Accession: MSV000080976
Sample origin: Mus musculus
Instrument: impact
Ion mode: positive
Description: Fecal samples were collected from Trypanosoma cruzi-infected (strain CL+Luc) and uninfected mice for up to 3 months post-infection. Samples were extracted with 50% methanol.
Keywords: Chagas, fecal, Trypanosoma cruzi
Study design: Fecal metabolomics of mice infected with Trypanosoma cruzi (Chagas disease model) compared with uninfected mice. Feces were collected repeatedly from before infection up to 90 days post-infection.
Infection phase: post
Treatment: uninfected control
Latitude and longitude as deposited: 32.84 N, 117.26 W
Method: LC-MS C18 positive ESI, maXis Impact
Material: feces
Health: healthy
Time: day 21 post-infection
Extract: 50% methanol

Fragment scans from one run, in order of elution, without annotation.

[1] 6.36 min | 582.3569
128.0525; 23
133.1073; 21
145.1062; 26
146.0643; 1000
147.0673; 118
159.1206; 32
174.0585; 604
175.0621; 56
176.0640; 23
192.0689; 847
193.0720; 111
199.1520; 31
213.1672; 23
227.1462; 28
227.1814; 20
245.1568; 45
254.2053; 22
337.2531; 35
355.2649; 748
356.2689; 234
496.3108; 54
496.8148; 29
579.3459; 25
579.8105; 48
580.3156; 48

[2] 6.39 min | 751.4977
131.0745; 165
679.4603; 1000
680.4645; 412
681.4640; 71

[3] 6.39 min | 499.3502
135.1209; 23
149.0988; 21
187.0384; 21
333.2418; 98
334.2475; 23
397.2399; 23
407.2812; 28
461.2926; 240
461.7933; 95
462.2940; 29
479.3137; 50
480.3134; 22
496.3165; 38
497.3180; 1000
497.8046; 321

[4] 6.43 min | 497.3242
86.1017; 89
93.0770; 91
104.1107; 102
109.1054; 194
121.1042; 107
131.0736; 499
145.1061; 91
147.1199; 178
165.0954; 134
179.0732; 172
184.0773; 322
195.0077; 89
201.1029; 124
230.1189; 164
240.1045; 96
259.1447; 106
315.2375; 91
331.2271; 111
333.2435; 468
457.2364; 128
461.2945; 536
461.7926; 361
462.2782; 100
477.2971; 101
479.3098; 217
480.3178; 134
494.3235; 231
495.3075; 1000

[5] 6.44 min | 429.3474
93.0752; 124
95.0913; 155
105.0747; 173
107.0904; 259
109.1059; 219
119.0905; 286
121.1053; 226
133.1051; 213
135.1211; 133
145.1058; 275
147.1211; 288
157.1060; 122
159.1219; 315
161.1366; 228
173.1353; 190
175.1524; 146
199.1516; 196
201.1682; 124
213.1691; 231
227.1825; 173
253.1965; 129
254.2058; 109
255.2137; 295
303.2357; 264
304.2391; 121
317.2494; 176
411.3293; 1000
412.3337; 309

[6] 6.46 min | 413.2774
81.0778; 324
107.0905; 504
109.1064; 625
119.0882; 689
121.1062; 759
131.0896; 371
133.1058; 307
135.0848; 454
135.1227; 734
145.1034; 701
147.1207; 802
151.0788; 405
159.1199; 636
161.1374; 653
173.1403; 460
175.1152; 587
175.1542; 311
177.1667; 302
187.1525; 524
189.1669; 395
201.1680; 324
215.1841; 465
227.1852; 338
253.1964; 344
255.2081; 568
397.3130; 414
411.2166; 1000
411.3284; 622

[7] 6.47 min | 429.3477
81.0781; 180
95.0890; 140
107.0909; 219
109.1062; 198
119.0898; 165
133.1039; 223
135.0852; 146
135.1217; 177
145.1053; 332
147.1206; 455
149.1379; 165
159.1214; 448
161.0995; 142
161.1375; 203
165.0967; 152
171.1191; 122
173.1358; 257
175.1158; 131
199.1528; 227
213.1676; 191
227.1803; 267
255.2141; 281
303.2334; 235
317.2512; 249
409.3096; 127
411.3279; 1000
412.3290; 573
427.3196; 118

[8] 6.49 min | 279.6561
81.0757; 53
86.1018; 154
93.0753; 43
95.0896; 136
104.1115; 416
105.1147; 41
112.9956; 208
125.0033; 262
131.0056; 175
136.9343; 203
139.0341; 83
149.0186; 128
154.9458; 333
162.9515; 129
163.0207; 81
166.0664; 62
172.9562; 214
180.9617; 227
184.0770; 1000
185.0797; 119
190.9654; 131
192.9611; 54
198.9706; 228
210.9736; 72
216.9817; 289
228.9830; 143
240.1041; 56
246.9883; 43

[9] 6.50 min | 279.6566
86.1025; 178
95.0916; 67
104.1122; 321
105.1134; 48
112.9961; 170
118.9249; 126
125.0042; 249
131.0056; 143
135.1230; 47
136.9357; 185
139.0359; 95
149.0167; 106
154.9465; 167
162.9506; 123
163.0203; 52
166.0637; 56
167.0268; 48
172.9554; 85
180.9609; 197
184.0777; 1000
190.9663; 106
192.9612; 82
198.9725; 239
210.9719; 104
216.9827; 179
228.9824; 136
240.1051; 55
258.0469; 54

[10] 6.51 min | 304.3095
91.0595; 889
92.0623; 40
107.0900; 35
131.0056; 23
149.0144; 22
212.2408; 1000
213.2465; 114

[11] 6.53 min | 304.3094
81.0761; 25
91.0593; 914
92.0614; 53
93.0739; 29
105.0744; 46
107.0898; 93
109.0349; 24
119.0920; 33
121.1059; 41
126.0305; 23
131.0056; 97
133.1071; 38
135.1212; 67
145.1030; 30
149.0174; 68
156.0407; 33
165.0472; 82
212.1758; 25
212.2409; 1000
213.2428; 110
284.2971; 24
302.2959; 25

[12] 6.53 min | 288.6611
86.1001; 65
104.1128; 75
147.1192; 53
161.1426; 45
184.0785; 174
191.0692; 65
209.0793; 52
214.9406; 45
233.0835; 1000
234.0864; 122
256.0049; 45
259.0173; 48

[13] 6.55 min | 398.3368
81.0759; 118
83.0921; 62
85.0338; 1000
105.0741; 58
107.0889; 68
121.1057; 142
123.1216; 93
133.1051; 91
135.1216; 100
144.1029; 142
145.1053; 150
147.1217; 110
149.0992; 84
151.0781; 61
151.1166; 57
157.1056; 88
159.1189; 175
161.1357; 94
175.1132; 84
189.1669; 71
191.1117; 112
199.1534; 53
201.1684; 58
213.1645; 60
237.2260; 85
255.2124; 89
339.2581; 135
379.3142; 100

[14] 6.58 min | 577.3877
97.0696; 133
109.0696; 162
123.0839; 40
133.1059; 38
141.0220; 507
142.0262; 35
145.1057; 41
147.1214; 58
149.1004; 35
159.0325; 113
159.1210; 48
203.1464; 79
217.1623; 41
229.1633; 37
231.1772; 45
239.1812; 35
253.1984; 64
257.1931; 262
258.1964; 59
271.2093; 155
299.2398; 47
365.3216; 138
366.3266; 41
383.3328; 1000
384.3352; 310
385.3388; 46
401.3433; 275
402.3467; 96

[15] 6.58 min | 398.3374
81.0750; 95
85.0332; 1000
86.0369; 70
95.0890; 98
105.0744; 82
107.0893; 75
109.0704; 58
109.1066; 96
119.0887; 58
121.1066; 143
123.1214; 68
135.0850; 108
135.1214; 133
137.1384; 70
139.1163; 56
144.1055; 215
145.1046; 93
147.1223; 124
149.1392; 85
159.1208; 72
161.1006; 77
161.1388; 89
163.1548; 58
175.1095; 57
237.2299; 62
329.1990; 64
339.2534; 203
396.3492; 87

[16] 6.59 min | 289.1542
125.0033; 71
133.1046; 58
184.0747; 89
209.0863; 52
218.0613; 104
233.0359; 40
233.0835; 1000
234.0869; 90
240.0986; 54

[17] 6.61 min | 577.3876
97.0696; 154
109.0695; 189
109.1057; 43
123.0846; 45
133.1064; 44
141.0222; 519
147.1208; 51
149.1002; 50
159.0326; 109
159.1199; 46
161.1366; 55
185.1366; 42
203.1465; 79
217.1617; 56
231.1775; 45
243.1776; 43
253.1973; 72
257.1924; 324
258.1959; 66
271.2080; 177
272.2123; 43
299.2402; 46
365.3227; 152
366.3261; 48
383.3330; 1000
384.3365; 339
401.3425; 302
402.3466; 106

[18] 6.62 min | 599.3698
95.0898; 38
157.0123; 43
163.0034; 95
181.0149; 50
199.0253; 393
210.0451; 39
217.0343; 449
218.0421; 57
257.1956; 45
337.2564; 48
367.3400; 39
383.3334; 90
384.3335; 69
385.3428; 39
405.3149; 116
406.3186; 73
423.3251; 1000
424.3284; 309
425.3351; 46
441.3366; 544
442.3422; 185
443.3476; 42
462.2664; 49
465.3318; 127
531.3024; 34
596.8350; 408
597.3356; 397
597.8380; 163

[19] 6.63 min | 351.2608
93.0733; 188
95.0919; 142
98.9795; 759
107.0871; 126
109.0693; 153
116.9894; 145
121.0340; 292
121.1062; 186
145.1050; 142
147.1228; 144
151.0458; 142
151.0777; 297
172.9832; 137
179.0384; 160
190.9900; 398
209.0003; 281
232.9957; 157
251.0143; 140
253.1985; 152
325.2087; 222
345.1811; 163
347.1923; 233
349.1863; 129
349.2372; 1000

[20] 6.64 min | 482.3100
103.0801; 44
104.1122; 32
107.0913; 40
117.0944; 37
131.0744; 148
135.1209; 35
149.0985; 108
165.0920; 37
181.0822; 54
182.0913; 40
189.1290; 56
201.1002; 43
201.1676; 48
223.1352; 38
230.1233; 58
259.1397; 38
308.2977; 1000
309.2989; 273
397.2678; 41
411.3248; 34
412.3306; 38
446.2878; 219
446.7916; 223
447.2913; 56
463.2856; 54
463.3199; 40
479.2788; 60
480.2805; 58

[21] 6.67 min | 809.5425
131.0746; 412
737.5036; 1000
738.5077; 307

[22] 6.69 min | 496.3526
86.1015; 50
104.1117; 202
125.0040; 66
184.0770; 1000
185.0807; 68
258.1138; 25
313.2771; 45
478.3304; 44

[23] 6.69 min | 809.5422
131.0748; 499
132.0777; 164
737.5042; 1000
738.5057; 438

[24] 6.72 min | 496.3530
86.1019; 47
104.1117; 228
125.0042; 71
184.0773; 1000
185.0808; 69
258.1135; 29
313.2763; 41
478.3321; 43

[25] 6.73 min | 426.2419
81.0760; 58
85.0337; 649
91.0592; 89
93.0735; 48
95.0908; 52
105.0737; 105
107.0897; 54
119.0896; 120
121.1047; 58
122.0310; 181
133.1051; 143
144.1059; 134
147.0863; 52
147.1221; 104
149.1009; 436
150.1040; 46
151.0811; 51
159.1201; 55
161.1365; 57
164.0431; 44
175.1158; 77
175.1538; 47
189.1317; 250
189.1686; 155
191.1105; 59
203.1832; 53
263.2402; 51
424.3449; 1000

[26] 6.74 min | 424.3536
81.0754; 65
85.0339; 1000
91.0609; 69
93.0759; 70
95.0905; 77
105.0753; 96
107.0916; 91
109.1049; 126
119.0899; 84
121.1056; 87
122.0313; 181
123.1206; 75
133.1052; 84
135.1214; 60
144.1069; 243
145.1070; 61
147.1193; 83
149.1003; 821
150.1055; 62
151.0812; 115
161.1365; 102
175.1158; 126
189.1304; 322
189.1678; 98
191.1133; 76
203.1467; 80
335.1922; 298
353.2036; 170

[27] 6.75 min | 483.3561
149.1004; 64
150.1078; 31
232.1563; 31
308.3002; 141
423.3300; 38
441.3448; 44
446.2848; 45
463.2823; 42
481.3304; 1000

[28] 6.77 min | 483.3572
149.1004; 36
308.2971; 108
309.3008; 66
333.2439; 49
339.2896; 48
441.3363; 42
463.2782; 40
481.3296; 1000

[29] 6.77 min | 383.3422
81.0754; 375
95.0895; 264
105.0745; 343
107.0902; 382
109.1057; 355
119.0903; 205
121.1056; 273
123.1203; 182
131.0896; 288
133.1051; 646
135.1211; 281
143.0903; 244
145.1051; 858
147.1207; 497
149.1364; 307
157.1052; 969
158.1092; 183
159.1214; 1000
161.1360; 453
173.1355; 425
175.1520; 177
183.1188; 196
197.1348; 226
199.1518; 340
213.1682; 304
253.1986; 227
281.2293; 392
365.3217; 537

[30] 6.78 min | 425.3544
85.0338; 489
91.0584; 57
93.0738; 51
109.1055; 86
121.1060; 114
122.0321; 93
123.1201; 50
133.1069; 68
135.1211; 73
144.1051; 125
145.1044; 77
147.1201; 132
149.0998; 1000
150.1037; 158
151.0790; 56
157.1073; 77
161.1371; 65
165.0946; 49
174.1054; 58
175.1151; 138
187.1170; 81
189.1309; 472
189.1676; 49
190.1357; 52
201.1319; 57
203.1462; 91
203.1836; 55
215.1458; 65

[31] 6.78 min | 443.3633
81.0758; 56
95.0920; 90
105.0743; 74
107.0904; 52
109.1056; 68
119.0901; 60
121.1052; 98
123.1220; 50
133.1055; 55
135.1210; 62
145.1032; 56
147.1204; 70
149.0999; 1000
150.1028; 118
151.0805; 144
159.1195; 95
161.1361; 71
165.0943; 393
175.1159; 173
187.1536; 54
189.1314; 652
190.1341; 85
191.1082; 94
203.1467; 167
423.3277; 56
425.3412; 104
426.3440; 55
441.3018; 59

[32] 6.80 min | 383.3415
81.0755; 510
93.0757; 279
95.0907; 366
105.0744; 447
107.0898; 461
109.1059; 348
119.0891; 344
121.1058; 358
123.1219; 211
131.0899; 252
133.1055; 570
135.1215; 327
143.0903; 243
145.1048; 956
147.1209; 722
149.1367; 371
157.1056; 1000
159.1212; 887
161.1365; 408
171.1210; 221
173.1360; 273
185.1373; 244
187.1523; 195
199.1514; 233
201.1673; 226
213.1669; 339
281.2292; 198
365.3231; 530

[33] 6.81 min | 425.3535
81.0764; 38
85.0334; 252
91.0593; 38
95.0912; 46
105.0747; 51
107.0894; 36
109.1059; 54
119.0904; 47
121.1051; 51
122.0291; 44
123.1206; 33
133.1041; 61
135.1186; 37
144.1053; 68
147.1207; 76
149.1004; 1000
149.1351; 35
150.1040; 95
151.0779; 42
161.1377; 56
165.0942; 54
175.1149; 141
189.1305; 412
189.1676; 69
190.1342; 78
203.1461; 106
309.2602; 66
355.2692; 52

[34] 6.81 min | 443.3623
93.0745; 53
95.0916; 65
105.0751; 62
109.1072; 53
121.1058; 74
123.1212; 71
133.1054; 88
135.1206; 66
137.1372; 44
145.1044; 77
147.1211; 88
149.1006; 1000
149.1341; 44
150.1046; 100
151.0795; 102
159.1215; 80
161.1356; 54
165.0952; 194
175.1164; 216
175.1517; 58
189.1305; 608
190.1353; 98
191.1115; 70
201.1692; 43
203.1457; 164
255.2148; 62
425.3470; 123
426.3463; 48

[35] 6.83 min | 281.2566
67.0604; 141
69.0766; 202
79.0598; 181
81.0751; 883
83.0915; 391
91.0596; 422
93.0745; 323
95.0902; 1000
96.0938; 118
97.1059; 396
105.0742; 274
107.0905; 361
109.1048; 528
119.0906; 487
121.1050; 448
123.0848; 147
123.1221; 210
133.1051; 550
135.1211; 299
137.1031; 134
137.1371; 148
147.1214; 281
149.1362; 340
161.1358; 220
163.1533; 297
175.1532; 193
189.1677; 157
263.2372; 128

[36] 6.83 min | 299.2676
69.0758; 110
79.0601; 96
81.0753; 554
83.0912; 356
91.0594; 149
93.0751; 258
95.0906; 1000
97.0696; 106
97.1062; 328
105.0750; 174
107.0899; 424
109.1053; 425
111.0856; 102
111.1206; 113
119.0893; 276
121.1054; 475
123.1212; 211
133.1059; 351
135.1216; 254
137.0996; 128
137.1373; 111
147.1210; 347
149.1373; 237
161.1352; 198
163.1521; 157
175.1518; 157
245.2293; 129
263.2418; 108

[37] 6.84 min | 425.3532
81.0746; 49
85.0344; 176
107.0927; 53
109.1072; 64
119.0893; 52
121.1048; 56
123.1237; 48
133.1051; 57
135.1211; 56
144.1064; 54
145.1055; 59
147.1218; 85
149.1006; 1000
150.1041; 69
151.0794; 54
161.1353; 44
163.1527; 54
165.0959; 84
173.1346; 45
175.1161; 104
189.1296; 285
191.1103; 45
201.1308; 47
203.1457; 72
213.1668; 44
309.2586; 69
337.2091; 218
355.2192; 185

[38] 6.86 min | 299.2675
67.0603; 126
69.0760; 148
79.0602; 242
81.0756; 558
83.0913; 461
91.0596; 223
93.0748; 340
95.0906; 1000
97.0697; 192
97.1056; 406
105.0745; 264
107.0907; 397
109.1059; 633
111.0855; 147
119.0901; 335
121.1056; 427
123.1221; 221
133.1059; 432
135.1214; 348
137.1004; 116
147.1210; 353
149.1366; 294
161.1373; 249
163.1529; 200
175.1530; 171
189.1673; 124
245.2301; 161
263.2399; 125

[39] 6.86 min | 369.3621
81.0754; 341
93.0748; 262
95.0906; 892
105.0734; 212
107.0905; 691
109.1059; 901
119.0901; 216
121.1056; 772
123.1212; 475
133.1062; 488
135.1214; 1000
137.1372; 419
147.1212; 689
149.1367; 997
161.1360; 683
163.1527; 654
175.1521; 630
177.1640; 239
189.1665; 711
201.1675; 348
203.1821; 460
205.1974; 252
215.1837; 398
217.1991; 324
229.2008; 284
243.2147; 243
257.2303; 343
273.2617; 228

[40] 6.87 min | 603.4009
157.0158; 24
163.0042; 77
181.0144; 55
199.0247; 1000
200.0287; 62
217.0350; 407
218.0385; 33
369.3552; 35
425.2670; 45
427.3570; 70
428.3578; 25
469.3673; 21
599.8705; 37
600.3737; 35
601.3723; 21

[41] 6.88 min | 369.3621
81.0755; 701
93.0742; 357
95.0904; 931
98.9811; 457
105.0734; 206
107.0911; 758
109.1056; 854
119.0897; 234
121.1052; 667
123.1208; 420
133.1061; 484
135.1210; 748
137.1361; 384
145.1055; 219
147.1201; 555
149.1368; 1000
159.1217; 243
161.1364; 531
163.1525; 536
175.1513; 507
177.1683; 308
187.1508; 194
189.1678; 535
190.9910; 262
201.1690; 259
203.1835; 412
215.1827; 340
217.1995; 235

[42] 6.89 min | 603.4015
155.0337; 22
157.0126; 27
163.0034; 87
165.0946; 21
181.0156; 68
199.0250; 1000
200.0285; 69
217.0350; 520
218.0388; 29
369.3561; 27
425.2676; 60
425.3404; 89
426.2701; 21
426.3434; 23
427.3571; 76
428.3598; 24
469.3658; 28
599.8732; 54
600.3732; 64
600.8745; 25
601.3002; 23
601.3736; 175

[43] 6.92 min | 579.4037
109.1056; 73
123.1210; 63
135.1212; 89
141.0225; 504
147.1210; 92
149.1361; 87
159.0327; 94
161.1363; 80
163.1521; 57
179.1829; 89
187.1521; 115
189.1674; 57
201.1673; 67
203.1839; 69
205.1982; 61
215.1831; 67
241.1981; 191
255.2139; 180
257.2286; 67
259.2091; 153
273.2245; 75
283.2453; 80
367.3386; 1000
368.3420; 345
369.3512; 88
385.3488; 578
386.3521; 200
577.3595; 122

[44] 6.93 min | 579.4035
109.1053; 71
123.1209; 65
135.1208; 112
141.0224; 548
147.1209; 103
149.1371; 91
159.0330; 115
161.1362; 92
163.1518; 60
175.1522; 70
179.1826; 86
187.1514; 119
201.1673; 79
203.1826; 76
215.1830; 74
241.1985; 212
255.2141; 181
257.2288; 74
259.2085; 144
273.2240; 80
283.2451; 88
301.2556; 63
367.3382; 1000
368.3415; 336
369.3504; 80
385.3484; 523
386.3522; 176
577.3590; 71

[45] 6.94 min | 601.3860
141.0225; 61
163.0044; 102
181.0147; 66
187.1526; 34
199.0248; 837
200.0273; 65
217.0350; 468
218.0394; 37
232.9992; 79
241.1978; 48
251.0106; 48
255.2147; 45
259.2076; 31
293.0205; 79
306.9993; 37
325.0099; 41
367.0226; 47
367.3386; 93
368.3419; 34
369.3530; 114
385.3492; 48
425.3413; 1000
426.3442; 304
427.0416; 32
427.3512; 48
467.3503; 43
599.3727; 101
599.8733; 42

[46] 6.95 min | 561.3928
95.0907; 111
109.1073; 82
121.1062; 84
123.1210; 85
133.1048; 85
135.1208; 160
147.1210; 151
149.1367; 103
159.0323; 174
161.1376; 109
163.1523; 137
175.1526; 118
179.1847; 87
187.1519; 108
189.1675; 83
203.1828; 102
215.1828; 84
227.1831; 89
241.1977; 267
255.2141; 232
257.2307; 161
259.2064; 126
273.2249; 95
367.3382; 1000
368.3405; 291
369.3547; 173
385.3492; 434
386.3527; 178

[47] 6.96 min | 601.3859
141.0222; 75
149.1368; 35
157.0153; 41
163.0037; 102
165.0955; 85
181.0141; 68
199.0248; 927
200.0278; 66
217.0352; 514
218.0387; 45
233.0002; 65
241.1992; 35
251.0089; 42
293.0198; 63
306.9988; 33
325.0125; 46
367.0188; 33
367.3381; 58
368.3417; 33
369.3530; 130
370.3572; 34
385.3472; 38
425.3412; 1000
426.3435; 304
427.3523; 58
467.3514; 42
599.3729; 73
599.8708; 41

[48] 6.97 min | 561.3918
95.0910; 109
109.1056; 115
123.1201; 103
133.1054; 125
135.1221; 152
137.1361; 94
147.1215; 111
149.1373; 135
159.0323; 209
161.1364; 106
179.1819; 114
187.1525; 153
189.1671; 94
201.1666; 119
203.1820; 133
205.1978; 96
215.1826; 128
241.1980; 199
255.2122; 229
257.2301; 100
259.2078; 186
273.2232; 97
283.2429; 101
367.3380; 1000
368.3416; 334
369.3506; 214
385.3489; 570
386.3520; 183

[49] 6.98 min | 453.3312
95.0901; 174
115.0407; 1000
116.0456; 179
119.0888; 107
121.1071; 134
123.0487; 181
131.0887; 112
137.0640; 833
161.1368; 143
165.0966; 176
173.1385; 121
177.0948; 136
191.1122; 171
198.1292; 110
321.2130; 106
355.2182; 126
361.2696; 321
369.1951; 95
389.2160; 126
450.3615; 179
451.2178; 141
451.3680; 146

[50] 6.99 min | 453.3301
93.0761; 80
95.0914; 88
105.0731; 106
107.0884; 153
115.0413; 1000
116.0424; 98
123.1206; 82
133.1062; 102
135.1207; 143
137.0628; 418
137.1373; 118
138.0662; 88
149.0991; 120
151.0810; 203
159.1222; 113
165.0935; 121
177.0943; 119
191.1099; 106
203.1089; 81
203.1816; 107
205.1250; 110
219.1440; 81
351.1899; 109
361.2733; 364
362.2738; 121
389.2164; 93
447.2716; 80
451.2783; 106

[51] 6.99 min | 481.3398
86.1018; 59
95.0901; 22
103.0452; 26
104.1121; 269
124.0814; 26
125.0041; 101
149.1023; 37
149.1375; 35
150.1055; 32
165.0940; 74
166.0674; 28
181.0297; 59
184.0780; 280
187.0400; 371
188.0455; 52
205.1276; 32
240.1030; 55
293.2741; 40
315.2322; 43
317.2488; 1000
318.2510; 264
319.2548; 34
355.2208; 43
375.1980; 32
479.2776; 41
479.3174; 78
